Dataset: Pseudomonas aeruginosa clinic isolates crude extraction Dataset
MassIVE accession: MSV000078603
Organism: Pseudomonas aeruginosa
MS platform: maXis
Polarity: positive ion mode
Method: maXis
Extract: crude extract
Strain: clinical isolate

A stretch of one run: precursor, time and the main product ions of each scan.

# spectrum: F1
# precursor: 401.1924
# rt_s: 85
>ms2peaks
67.9370|75
98.0557|100
116.0694|75
127.0839|185
148.0555|218
155.0748|416
169.1248|137
170.0455|78
187.0646|207
187.1082|78
188.0699|113
194.9455|84
197.1251|118
202.8529|79
205.0772|389
225.0231|76
237.8979|81
243.8589|81
245.1278|76
246.0848|80
254.0835|81
256.1215|105
284.1130|112
285.1244|113
300.2718|90
302.1265|1000
302.8611|78
303.1284|199
304.1353|94
310.9042|92
311.0445|96
318.8774|76
350.0880|81
355.8690|107
366.0265|76
376.1803|79

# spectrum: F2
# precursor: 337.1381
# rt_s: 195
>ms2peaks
72.0434|218
180.2025|209
183.1210|244
202.1227|278
208.0892|238
217.0782|255
217.1359|232
220.1059|284
245.8321|252
246.1223|401
249.0987|307
251.1232|364
260.1306|479
262.0910|284
270.1428|304
276.9011|390
284.1735|221
287.1201|456
290.1054|209
292.1205|301
294.9141|261
296.1432|232
306.1372|1000
308.0623|258
309.1321|241
315.1267|762
321.1903|272
324.1290|427
328.1313|461
328.1576|238
335.1376|224
337.1409|398

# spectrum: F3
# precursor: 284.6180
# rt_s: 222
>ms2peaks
127.0828|388
139.0827|245
158.0913|253
172.0247|352
185.9998|260
193.0810|253
199.0718|443
207.0702|256
210.0473|1000
214.0807|439
215.1211|293
224.2569|249
226.0985|264
226.9211|326
228.0575|959
228.0935|352
230.0757|249
243.0923|253
244.9326|370
245.9257|253
257.1396|253
262.1200|289
276.6958|245
283.0730|300

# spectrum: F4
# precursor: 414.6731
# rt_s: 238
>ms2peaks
136.0696|296
174.0507|349
191.0906|147
209.1104|141
221.0663|131
227.0986|141
229.1522|139
234.1333|135
245.1290|175
282.0249|135
299.8997|133
322.1143|137
325.8807|143
331.8830|157
332.0787|137
332.6806|133
333.1443|363
339.2100|212
349.1211|183
358.1334|782
363.0151|155
363.9973|139
364.0580|165
370.8702|331
372.1674|135
372.1943|157
383.0047|141
383.1118|163
388.8825|220
390.8807|141
392.1817|131
397.1663|159
406.6724|260
413.1671|135
414.6757|1000

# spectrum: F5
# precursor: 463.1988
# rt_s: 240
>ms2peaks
213.0811|174
229.1485|189
239.1513|137
251.1120|132
310.1402|147
311.1393|128
312.1435|130
317.1347|132
333.7517|124
338.1667|135
339.2080|158
339.7927|126
345.2851|130
354.1863|132
365.0720|121
365.9428|139
376.0724|130
388.8756|148
391.6727|353
392.1773|219
399.8703|126
400.0493|150
403.1788|139
407.6720|217
409.6685|204
410.1716|182
414.6786|165
415.1760|134
438.1822|154
440.1747|126
441.1434|126
447.7099|139
454.6811|219
455.1999|122
460.1925|128
463.1975|1000

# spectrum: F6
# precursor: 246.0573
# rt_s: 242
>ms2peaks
61.0314|76
92.9084|80
98.0569|97
105.0673|73
116.9260|76
120.0763|134
130.0553|76
134.9363|73
144.0643|77
146.0567|139
151.0441|81
154.0584|80
155.9156|88
156.0746|69
159.0612|1000
160.1085|81
162.0548|81
166.1186|81
171.0668|69
172.0708|265
173.0739|212
174.0544|72
175.0563|174
176.0613|234
176.8936|70
181.0410|80
183.0709|97
184.0707|82
185.1084|81
186.0486|124
186.0821|82
186.8933|84
198.9253|188
200.1002|72
230.9212|168
244.1625|488

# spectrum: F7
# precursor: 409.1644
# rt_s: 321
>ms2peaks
112.0336|97
175.9346|119
187.0620|105
187.7890|112
199.0943|107
202.9465|124
205.9126|124
232.9330|100
269.9090|97
278.1336|102
284.3110|126
286.3403|126
290.8886|199
293.8543|117
310.8727|100
316.8491|97
318.2101|99
318.8704|111
320.3853|119
321.2003|437
322.2075|153
323.1999|184
323.2123|156
323.3328|105
332.8521|141
339.2088|689
340.2143|114
341.2095|151
353.8720|107
357.2207|262
359.2353|109
368.6761|105
368.8770|100
370.8743|160
391.8566|138
409.1616|1000

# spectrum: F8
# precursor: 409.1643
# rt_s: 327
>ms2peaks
58.9257|78
99.0972|76
154.0831|77
154.1201|84
191.0329|74
196.9056|82
201.0809|78
215.8920|90
232.0531|81
242.9187|82
249.0329|90
256.1168|74
263.0902|77
281.1805|77
284.0863|82
302.1878|73
310.8867|74
310.9154|81
316.0352|82
316.8432|120
321.2032|389
322.2029|115
330.3954|74
332.8585|115
334.8564|93
337.0740|76
339.2085|279
340.2147|234
344.1514|86
350.8611|109
352.8575|129
357.2211|109
368.8655|97
370.8727|108
388.8837|133
409.1618|1000

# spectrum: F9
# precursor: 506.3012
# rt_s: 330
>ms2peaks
135.1166|53
153.0897|56
191.1401|55
210.0746|247
212.0860|149
213.0894|113
236.0850|84
241.0900|66
247.9042|66
250.1021|103
267.0832|60
269.1808|56
277.2064|128
285.8357|54
287.1554|63
295.2171|336
296.2138|55
304.3631|59
314.1675|84
319.9831|54
322.1750|57
354.1340|58
379.1064|56
388.8834|84
392.8652|61
408.8254|56
437.2127|56
449.2357|204
450.2361|91
451.2522|54
486.0600|55
490.6798|60
491.2787|210
492.2849|73
500.9817|62
506.3000|1000

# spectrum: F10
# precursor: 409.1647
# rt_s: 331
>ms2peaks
98.9706|93
152.9495|89
216.8898|139
218.8863|91
221.0693|91
242.9156|91
252.1501|93
257.0056|94
274.1475|113
276.8613|154
281.8980|120
295.0284|89
296.8597|100
299.8958|109
300.8925|109
305.8327|94
314.8504|91
316.8449|221
321.1985|266
321.3829|89
322.3020|177
323.3112|96
328.3414|110
332.8516|194
334.8597|187
339.2122|444
340.1045|89
340.2091|145
350.8638|131
352.8673|171
357.2204|325
370.8804|129
382.1877|104
401.0486|102
405.7947|90
409.1648|1000

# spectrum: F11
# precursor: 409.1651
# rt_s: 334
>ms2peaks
51.8934|34
135.1097|27
198.2056|31
203.9906|28
207.1275|27
214.9170|27
215.0360|27
223.9354|34
268.2906|29
283.8785|28
284.8714|31
293.8986|32
302.8763|31
303.1221|29
309.1132|27
311.8274|37
321.2015|174
322.2011|40
322.2998|65
325.0883|32
329.0193|29
329.3152|30
334.8512|41
339.1038|29
339.2153|83
340.2133|46
341.2256|30
352.8635|35
352.9185|27
357.2228|46
359.8539|27
363.0530|27
370.8688|47
371.8337|27
376.0145|35
409.1639|1000

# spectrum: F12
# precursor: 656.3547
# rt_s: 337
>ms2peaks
120.0393|64
137.0820|97
140.1592|96
174.0691|76
185.1571|67
199.0157|68
211.0794|68
224.9128|73
229.8254|65
244.1194|127
245.0302|78
266.2355|73
270.1785|1000
271.1801|249
272.1933|847
273.1956|194
274.1754|118
324.1452|73
339.0305|73
341.6579|68
354.9130|65
388.8777|86
398.8409|68
409.1613|145
421.0205|82
463.9142|72
477.1076|92
496.5927|68
513.2905|67
517.7343|70
521.8383|73
582.2280|84
590.0725|67
592.7523|78
598.9817|97
643.2771|79

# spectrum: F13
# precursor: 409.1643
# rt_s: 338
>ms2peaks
67.0415|133
135.0750|123
196.0246|133
205.9098|117
206.7727|139
215.9943|123
223.0892|112
225.1783|115
236.0577|123
246.0536|115
256.8796|112
260.9716|119
279.1429|174
304.3596|117
307.0340|117
308.1817|170
316.8385|147
319.7981|131
320.0756|137
321.1990|520
323.2184|117
332.0569|137
334.8487|233
337.8998|121
339.2088|1000
342.2206|123
350.8672|188
352.8629|301
357.2246|282
358.1541|117
370.3546|117
370.8747|327
381.2317|115
386.8838|129
388.8934|127
409.1621|757

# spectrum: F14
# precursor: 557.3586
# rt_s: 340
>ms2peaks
75.9822|29
115.1263|32
169.1032|31
187.7918|28
191.7924|32
223.1206|28
246.9530|33
260.1593|49
270.1775|742
270.2555|31
271.1798|96
272.1931|1000
273.1603|36
276.1535|30
284.1571|46
284.1937|82
286.1710|338
286.8454|30
287.1757|118
288.1873|655
289.1894|67
292.1499|51
313.8679|32
314.2592|46
321.2059|47
345.1226|38
412.1247|32
415.1559|36
417.8431|29
440.9388|30
442.4437|30
462.9893|31
468.1006|30
478.7964|29
488.0837|31
539.1226|29

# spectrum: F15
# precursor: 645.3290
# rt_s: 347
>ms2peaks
84.0685|29
153.1210|31
163.1150|31
197.1513|32
211.1242|51
229.1505|31
269.8077|32
282.0717|33
282.9677|30
311.1744|31
315.0995|61
316.0976|45
318.0753|29
329.1535|31
339.2073|35
353.2202|383
354.2208|63
355.2258|52
357.1761|57
361.1265|29
380.1218|32
416.4984|30
465.2218|31
475.2001|103
476.2047|50
499.2753|173
500.2790|63
501.2824|45
504.2592|56
530.5071|29
533.6040|34
556.6697|32
560.8967|37
567.9944|34
625.9604|30
645.3304|1000

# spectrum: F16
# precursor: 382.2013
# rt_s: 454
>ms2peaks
91.0542|109
129.0486|105
136.0247|119
167.0763|138
168.0521|126
171.1371|107
172.0595|102
185.0895|171
187.0593|110
204.0161|114
207.0874|109
210.0865|103
231.1271|103
232.9934|100
237.1102|121
243.1296|105
245.0239|100
251.0389|110
253.0510|112
255.1226|221
256.1327|136
273.0210|1000
273.1362|102
274.1292|169
291.1398|119
295.1275|103
297.1470|117
297.2053|100
298.1387|102
311.1730|103
318.0859|109
325.8700|109
326.3549|105
345.1447|103
357.0258|110
367.8479|105

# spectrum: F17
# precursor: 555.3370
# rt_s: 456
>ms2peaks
136.9307|48
211.1227|201
212.1297|70
226.0836|53
227.0836|48
242.1474|48
245.1154|48
246.0849|49
269.1645|47
270.1695|70
272.1894|85
272.9270|57
298.2108|46
300.8857|47
302.0945|46
304.2521|55
330.2002|57
331.1189|53
357.1785|446
358.1835|86
385.2159|107
386.2128|55
409.2318|62
409.2806|231
410.2824|180
429.3216|51
451.2903|51
464.7800|54
535.3192|92
536.3367|53
537.3372|133
538.3383|58
539.3334|66
553.3258|84
553.8154|48
555.3356|1000

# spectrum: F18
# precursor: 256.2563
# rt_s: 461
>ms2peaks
93.1117|117
96.9214|138
107.0789|138
116.1015|163
120.0131|119
128.9755|121
135.1120|149
141.0224|151
142.9971|130
146.0575|114
150.0021|130
156.9655|130
172.1326|121
174.0441|114
175.0562|291
184.0923|138
185.0381|126
185.0732|128
185.0949|138
186.0488|1000
188.0737|151
189.0751|133
190.9669|145
193.9111|135
194.0551|124
194.9020|133
198.9183|240
200.0655|224
211.0881|145
215.0307|154
216.9220|128
234.9335|289
235.9325|138
236.9460|214
237.1010|124
252.9371|126

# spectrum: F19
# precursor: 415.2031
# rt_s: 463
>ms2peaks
45.9299|132
109.0930|243
112.9851|250
124.0693|142
135.0843|120
135.1166|147
136.9284|173
138.1297|161
155.0203|123
163.1419|267
173.1413|135
174.1032|168
175.9663|125
183.1688|132
214.1071|120
217.1799|123
255.1200|120
272.8843|132
283.6876|137
295.1847|1000
296.1895|202
313.1989|428
331.2058|521
332.2032|248
333.2086|161
337.7024|130
340.3062|137
351.8530|123
363.0000|125
363.2653|147
371.0057|147
373.1235|120
373.2350|161
408.1421|132
413.3030|238
415.1971|269

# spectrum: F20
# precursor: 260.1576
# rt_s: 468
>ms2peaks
49.9841|44
66.9146|49
68.9952|43
85.9206|49
106.0359|57
114.9620|58
121.9383|44
130.0621|71
133.0461|88
146.0546|128
147.0631|163
148.0692|45
150.0435|60
174.0533|45
175.0019|51
175.0578|1000
176.0616|245
177.0656|47
186.0507|208
186.1002|58
187.0593|44
188.0659|170
189.0726|44
198.9242|93
200.0623|75
200.8184|54
200.9197|96
202.0774|127
202.9182|45
212.1355|48
214.0751|43
218.9304|116
234.9443|78
236.9395|90
258.1441|86
260.1570|718

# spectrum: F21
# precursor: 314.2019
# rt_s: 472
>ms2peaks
73.0650|101
76.9702|97
109.0972|110
117.0637|106
146.0559|197
154.0338|144
156.8857|99
158.9228|157
160.0708|102
174.0493|176
175.0575|826
176.0623|280
180.9670|106
186.0495|338
187.0565|219
188.0675|488
189.0674|172
196.9084|117
198.0908|124
199.0565|188
200.1312|112
203.0862|110
229.0933|101
230.1150|122
239.0314|130
240.1058|101
244.1324|119
254.8832|110
258.1357|106
263.1096|101
267.9063|99
277.9181|139
283.9087|101
295.1753|106
312.1893|119
314.2022|1000

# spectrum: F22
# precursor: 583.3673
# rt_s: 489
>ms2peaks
169.0401|58
187.0484|53
211.1219|75
225.1425|77
233.0997|55
234.0694|52
239.1549|121
244.0920|54
267.1711|62
271.1784|59
272.9402|57
277.1692|52
278.7078|56
280.8971|51
286.1673|71
297.1401|51
300.2290|74
313.0847|62
324.8367|59
357.1761|55
360.8469|50
371.1436|50
384.8482|54
385.2067|240
413.2393|108
414.2511|53
437.3127|587
438.3138|143
445.0331|63
467.2662|63
479.1910|51
480.8077|54
488.7739|57
515.7404|56
566.3745|55
583.3665|1000

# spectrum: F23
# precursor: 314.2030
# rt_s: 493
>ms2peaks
46.9846|156
85.9003|167
127.0335|153
131.9585|148
133.0966|140
138.1040|156
146.0546|513
148.0692|201
150.9439|193
174.0492|659
175.0581|934
176.0630|169
186.0493|669
187.0517|259
188.0640|452
189.0646|444
197.0424|177
200.0618|230
202.0792|405
210.0865|143
213.8802|143
221.1344|138
224.0962|143
224.8979|161
226.0877|161
227.0890|153
228.0618|156
234.8857|146
234.9204|161
242.8846|182
259.1338|180
268.1961|177
278.9094|140
295.2095|180
312.1891|198
314.2047|1000

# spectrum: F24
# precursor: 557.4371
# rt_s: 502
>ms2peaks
116.8486|105
160.0607|99
170.8432|99
173.0681|99
186.0812|110
204.2122|105
215.1708|105
237.0765|122
239.2313|122
258.1709|132
258.7401|114
269.1677|103
270.1792|496
271.1782|172
272.1992|140
276.1537|153
288.9142|107
295.1890|109
298.2054|105
299.1458|114
299.2094|97
301.2007|1000
302.2047|399
303.2126|266
304.1931|101
308.8945|105
327.1027|130
389.0464|184
417.7456|99
425.2203|103
439.2322|153
495.0958|120
534.0682|118
543.5654|114
554.8551|124
555.3490|114

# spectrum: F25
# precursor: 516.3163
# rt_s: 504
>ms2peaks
105.0652|46
107.0851|53
163.1505|47
167.0763|48
175.1080|71
188.2254|50
202.1176|201
203.1250|48
220.1251|132
221.1144|77
231.1180|60
233.0632|46
234.9009|51
237.1064|46
240.1798|48
248.1216|728
249.1252|96
251.0900|46
258.1355|71
260.1603|49
261.1099|97
266.1312|382
267.1369|63
344.1748|165
345.1760|56
377.8025|46
385.1058|48
400.2345|94
402.0530|46
404.1944|278
405.1967|86
456.2924|474
457.2971|123
460.2927|48
513.3612|65
516.3167|1000

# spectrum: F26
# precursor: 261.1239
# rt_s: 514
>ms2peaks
79.0025|60
86.0017|49
102.9314|54
118.0601|59
119.0758|59
122.1383|47
127.9713|48
136.0546|58
138.9444|63
146.0567|109
147.0604|258
147.9724|57
149.0098|60
150.1020|47
153.0627|53
158.0589|47
158.1814|63
160.0657|49
161.0497|61
175.0578|1000
176.0609|174
186.0519|67
187.0478|64
188.0668|218
189.0739|95
190.0748|66
192.0515|54
198.0852|56
242.1505|48
245.1154|76
247.1062|54
256.8813|57
259.1017|47
261.1252|59

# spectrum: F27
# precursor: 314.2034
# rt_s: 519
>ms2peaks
62.9245|118
103.0727|118
120.0437|110
128.0735|149
130.0585|147
134.0552|112
136.1010|118
140.9232|129
145.0497|121
146.0571|145
147.0604|237
157.0527|138
162.0484|149
170.0927|129
171.0929|110
174.0478|202
175.0547|636
184.0734|116
186.0516|357
188.0650|272
198.0796|123
199.0578|118
201.0722|107
213.0728|125
228.0979|123
240.8893|112
245.0594|123
251.0805|110
252.2670|114
256.8622|114
259.1850|121
297.7576|114
298.2074|110
310.8167|127
312.1928|114
314.2031|1000

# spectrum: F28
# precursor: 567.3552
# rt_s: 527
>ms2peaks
64.0227|82
117.0766|66
158.9604|70
168.0237|78
184.1733|65
194.1272|71
219.2396|65
226.9451|145
253.1270|65
272.1586|67
277.1699|1000
278.1718|222
279.1798|87
284.1635|71
285.1736|61
289.1509|66
300.8753|100
313.1797|90
314.2063|70
320.8839|67
324.2634|92
326.2112|75
327.1493|454
328.1559|116
329.1637|105
382.8140|78
430.8354|70
444.4668|83
460.7977|67
476.8079|65
483.3760|67
500.7903|65
505.3452|65
544.3216|77
564.3928|87
567.3622|149

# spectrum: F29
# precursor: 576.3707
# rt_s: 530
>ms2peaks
95.0894|86
167.0917|85
210.1096|82
221.1315|62
251.1467|76
252.0743|77
254.1502|88
259.9669|67
286.1855|109
288.9176|74
320.1753|85
332.9710|62
347.0801|100
350.2556|106
376.9370|68
378.2318|76
398.8727|76
438.0408|71
451.2184|68
460.8220|65
461.7917|67
466.8578|61
489.3018|103
490.5521|67
513.2365|62
540.7681|61
546.7420|89
551.1412|92
560.7460|80
569.3036|74
573.3495|92
573.4153|79
573.5401|64
574.3375|128
574.3668|86
576.3713|1000

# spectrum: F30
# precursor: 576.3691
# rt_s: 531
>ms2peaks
130.8436|113
135.0935|117
145.0976|101
193.0285|131
195.1150|109
209.0614|111
235.0808|101
236.0944|115
261.1227|107
265.1591|109
288.1912|93
288.9213|107
294.1306|127
301.1963|105
302.1602|91
337.1032|95
346.1173|103
365.1253|111
376.8874|93
396.2195|101
404.2496|99
438.8613|99
440.8595|95
443.1888|93
451.8017|91
471.0532|139
482.8174|123
486.8059|103
496.8632|111
498.1232|105
505.1306|91
520.6077|123
533.1584|105
565.8633|91
570.0443|97
576.3665|1000

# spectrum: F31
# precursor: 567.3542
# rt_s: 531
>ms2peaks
50.0277|76
118.9543|81
158.9548|62
207.1304|60
219.1689|62
226.9443|136
226.9762|79
232.9995|74
260.1562|59
265.1980|69
275.1067|62
277.1697|1000
278.1728|224
279.1850|176
279.2294|61
280.1889|132
286.1738|184
287.1799|67
288.1851|98
301.0927|70
301.1721|61
313.1705|215
314.3403|72
327.1512|474
328.1554|180
329.1626|168
338.1960|70
349.2401|81
362.8574|60
370.2430|95
388.8072|65
415.3545|61
482.3634|69
483.3669|62
502.3628|68
552.3701|69

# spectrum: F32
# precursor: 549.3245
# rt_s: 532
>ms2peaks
77.0208|198
96.0714|172
108.1436|130
161.0622|206
167.0653|143
179.1388|132
185.0762|426
190.8708|138
195.0317|172
211.0245|135
225.0693|762
226.0709|185
243.0769|132
251.0805|243
273.2163|151
281.1334|159
281.7578|185
288.1135|143
289.2321|135
293.8884|135
295.1548|167
301.2136|143
323.8588|143
377.1804|153
377.2189|132
381.1580|151
400.1529|135
437.2117|204
464.7629|148
489.3081|286
490.3241|352
491.3243|354
544.0896|132
547.0536|164
547.3558|148
549.3262|1000

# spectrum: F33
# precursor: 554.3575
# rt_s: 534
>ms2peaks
89.0572|98
129.0546|109
139.0687|117
166.0853|130
194.1577|96
238.0882|119
257.8514|104
269.1220|117
271.1129|94
286.1724|164
287.9278|109
297.1264|100
315.1378|132
324.8511|117
350.8900|111
351.1757|128
352.0559|136
374.1578|155
377.2035|115
386.2776|100
431.8137|115
432.2982|98
440.2958|134
444.8275|96
446.3558|98
461.8003|96
485.8102|128
491.3322|115
494.8126|106
509.7816|98
551.3417|1000
551.8372|119
552.3418|400
552.3890|98
552.4099|98
554.3565|964

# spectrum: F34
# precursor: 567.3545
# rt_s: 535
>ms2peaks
69.9435|49
72.9376|48
90.9745|55
115.0196|68
141.0035|59
141.8645|49
158.9578|140
218.9304|65
226.9428|195
227.9514|59
274.9352|51
277.1690|1000
278.1725|116
279.1856|143
281.1772|49
286.1689|193
287.1707|60
288.1889|99
313.1722|87
314.1816|50
322.8573|64
326.1501|68
327.0668|50
327.1494|358
328.1180|54
328.1530|104
329.1635|100
330.1548|69
340.2072|58
392.4632|54
532.8389|118
533.8016|63
565.2532|50
565.3744|64
565.4376|50
567.3599|56

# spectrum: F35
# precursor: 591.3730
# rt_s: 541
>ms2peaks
173.0236|27
179.0589|32
283.1451|35
284.1132|25
284.1635|31
294.1783|26
305.3773|30
307.2536|35
308.1535|69
310.1648|24
316.2227|24
323.1576|29
326.1609|25
329.2287|42
329.2575|32
345.2002|24
367.1296|39
388.1721|26
437.1961|24
451.2380|37
451.7467|25
452.2194|25
454.1719|24
461.2364|50
475.9744|24
478.2668|41
479.2478|202
480.2501|71
527.2092|29
531.3485|26
533.3766|34
551.3181|28
588.4380|25
589.1791|28
589.4711|35
591.3721|1000

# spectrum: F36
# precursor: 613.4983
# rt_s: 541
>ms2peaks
53.9466|16
65.9112|16
113.9597|16
126.0981|16
190.0171|18
194.0302|16
197.0675|16
203.9849|16
217.0901|16
251.1782|15
258.1485|15
270.1790|16
280.1708|17
281.0104|17
289.1881|16
299.8171|16
323.2756|16
324.2268|49
325.2278|20
326.1106|15
326.1430|16
327.2177|59
329.2331|1000
330.1288|20
330.2373|354
331.2398|25
333.1552|21
347.1071|19
347.2424|18
423.2028|16
453.2361|15
468.0103|16
469.3539|16
475.3497|18
488.8663|17
593.3820|23

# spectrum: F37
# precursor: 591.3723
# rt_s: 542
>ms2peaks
109.0993|75
140.9586|91
145.0137|75
211.0823|69
217.0861|75
250.1673|100
276.1469|69
286.1705|75
286.2764|97
291.7136|79
305.0749|75
305.1618|74
308.1587|137
314.1922|74
329.2323|76
350.2221|75
357.0033|84
359.1713|72
367.1195|71
390.8375|79
412.1703|78
450.7285|101
452.2388|88
459.1781|132
459.2094|90
462.2364|75
475.1416|75
479.2531|262
481.2658|75
488.2991|76
521.2887|81
529.5318|79
543.1435|75
564.3881|76
588.3567|74
591.3724|1000

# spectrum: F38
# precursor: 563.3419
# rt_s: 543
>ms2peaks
60.9165|103
102.0655|105
133.0657|84
158.9594|122
179.0638|454
180.0667|83
181.1207|107
188.9684|84
193.0147|98
197.0749|806
198.0772|124
220.9294|84
226.9444|170
236.1247|135
237.1347|91
239.0898|122
240.0826|89
257.0997|147
259.0601|87
277.1705|131
280.9004|91
286.1684|110
313.2973|86
337.1471|89
356.0981|84
401.8377|84
448.2532|133
451.2240|393
452.2194|117
503.3205|379
504.3177|171
505.3300|136
560.3792|295
560.4776|86
561.3846|234
563.3417|1000

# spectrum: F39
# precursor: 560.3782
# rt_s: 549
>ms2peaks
109.0910|99
163.1074|89
183.9979|91
190.1139|158
197.0765|152
220.9399|91
234.1005|148
236.1243|206
237.1089|113
254.1298|333
255.1302|115
260.1541|216
276.1131|92
278.1502|113
288.9198|133
292.9004|94
303.1543|164
330.8916|91
348.9094|107
386.2174|118
386.8995|94
388.2358|203
396.0849|91
398.8640|89
428.8354|98
446.2391|203
448.2506|181
449.2578|148
498.3426|124
500.3555|285
501.3557|178
503.3248|98
557.4176|313
558.3624|219
558.4287|168
560.3778|1000

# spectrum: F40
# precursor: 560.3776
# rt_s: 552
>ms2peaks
113.0908|81
120.9892|77
160.0305|86
173.0000|81
173.0726|900
174.0758|148
190.1131|77
207.0903|81
226.9338|75
234.1058|119
236.1199|413
255.1341|81
288.9104|132
305.1792|86
308.8985|122
312.8649|78
319.6559|77
376.8868|108
388.1917|82
388.2368|172
390.2558|89
394.8780|84
413.2452|88
434.6753|77
441.0349|80
446.2592|85
448.2547|259
451.2142|108
479.6875|91
498.3368|274
499.3714|77
500.3574|300
515.3069|78
558.3637|173
558.4189|122
560.3777|1000
